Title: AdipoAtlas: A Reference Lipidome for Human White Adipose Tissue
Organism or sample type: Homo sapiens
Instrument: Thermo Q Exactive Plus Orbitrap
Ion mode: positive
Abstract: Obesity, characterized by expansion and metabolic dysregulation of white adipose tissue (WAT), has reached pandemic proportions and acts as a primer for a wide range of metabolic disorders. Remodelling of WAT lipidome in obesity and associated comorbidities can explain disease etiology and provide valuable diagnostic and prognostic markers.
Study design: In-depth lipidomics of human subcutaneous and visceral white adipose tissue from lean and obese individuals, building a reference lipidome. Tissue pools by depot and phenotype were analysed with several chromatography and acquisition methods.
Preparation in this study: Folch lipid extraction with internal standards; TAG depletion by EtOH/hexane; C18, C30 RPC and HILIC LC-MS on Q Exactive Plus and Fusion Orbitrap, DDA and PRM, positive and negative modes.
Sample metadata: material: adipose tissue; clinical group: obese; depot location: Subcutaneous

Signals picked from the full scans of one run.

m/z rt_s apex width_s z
252.046 387 1.0e6 7 -
214.085 387 3.2e5 8 -
546.009 387 2.4e5 8 -
800.583 388 3.1e5 10 2
506.769 388 2.4e5 4 -
786.064 388 7.6e5 7 -
390.764 388 5.1e5 5 -
904.544 388 3.8e5 4 -
391.772 388 3.8e5 5 2
823.603 388 2.8e5 10 -
827.559 388 2.7e5 8 -
181.029 389 2.3e6 21 -
890.586 389 2.2e6 6 1
808.077 389 1.6e6 6 -
754.538 389 1.4e6 6 -
888.570 389 1.4e6 6 1
787.072 389 9.6e5 5 1
411.770 389 9.2e5 7 -
762.541 389 9.1e5 7 1
906.561 389 6.6e5 4 1
821.588 389 6.1e5 9 -
884.569 389 5.6e5 5 1
783.552 389 5.4e5 4 -
403.772 389 4.2e5 8 2
854.700 389 3.9e5 5 1
840.543 389 3.4e5 7 -
972.589 389 3.2e5 7 1
815.561 389 3.1e5 3 1
1178.356 389 2.9e5 6 2
862.534 389 2.7e5 7 -
803.635 389 2.5e5 5 -
882.554 389 2.3e5 7 -
826.574 389 1.9e6 5 1
809.084 389 1.8e6 5 1
800.616 389 1.2e6 5 1
165.051 389 1.1e6 18 -
799.605 389 9.2e5 5 -
754.575 389 4.1e5 7 -
728.559 389 3.9e5 6 -
883.556 389 3.7e5 5 -
845.567 389 3.3e5 4 -
731.578 389 3.1e5 7 -
807.084 389 2.9e5 5 -
196.144 389 2.4e5 5 -
792.552 389 2.3e5 15 2
798.094 390 1.3e6 4 2
337.285 390 7.8e5 5 1
805.068 390 5.1e5 4 2
804.061 390 2.8e5 7 -
817.573 390 2.5e5 4 -
412.778 391 1.5e6 7 2
738.541 391 1.5e6 9 1
816.649 391 8.6e5 4 1
797.085 391 8.5e5 6 -
196.648 391 5.9e5 6 -
799.101 391 4.8e5 5 -
856.715 391 4.1e5 7 -
774.063 391 3.6e5 4 -
714.544 391 2.8e5 7 -
828.578 391 2.8e5 5 -
729.563 391 2.6e5 5 -
816.065 391 2.4e5 5 -
755.579 391 2.3e5 8 -
794.567 391 1.8e6 8 2
775.606 391 1.3e6 4 -
730.575 391 7.1e5 5 -
412.272 391 4.2e5 6 -
802.632 391 3.4e5 6 -
826.669 391 3.1e5 7 1
1187.864 391 3.0e5 6 2
196.899 391 2.8e5 6 -
1189.880 391 2.6e5 6 2
1176.872 391 2.5e5 5 -
834.069 391 2.4e5 4 -
568.377 392 3.4e5 7 -
799.641 392 4.1e5 10 -
803.559 392 3.7e5 7 -
214.095 392 3.3e5 12 -
843.548 392 3.2e5 7 -
159.970 393 2.0e6 6 -
784.078 393 9.0e5 5 -
793.068 393 6.3e5 4 2
1175.361 393 5.2e5 3 2
214.085 393 3.2e5 2 -
1173.852 393 2.9e5 4 2
443.421 393 2.9e5 5 -
1177.881 393 2.7e5 4 -
785.085 394 1.2e6 6 1
798.638 394 7.2e5 7 -
822.036 394 3.9e5 4 -
864.570 394 9.9e5 7 -
1163.865 394 3.5e5 4 2
790.553 394 3.2e5 7 2
758.605 395 1.2e6 3 -
190.144 395 7.9e5 3 -
781.052 395 6.2e5 6 -
800.653 395 4.4e5 9 -
214.096 395 3.5e5 6 -
801.546 395 2.6e5 4 -
399.264 396 8.0e5 8 -
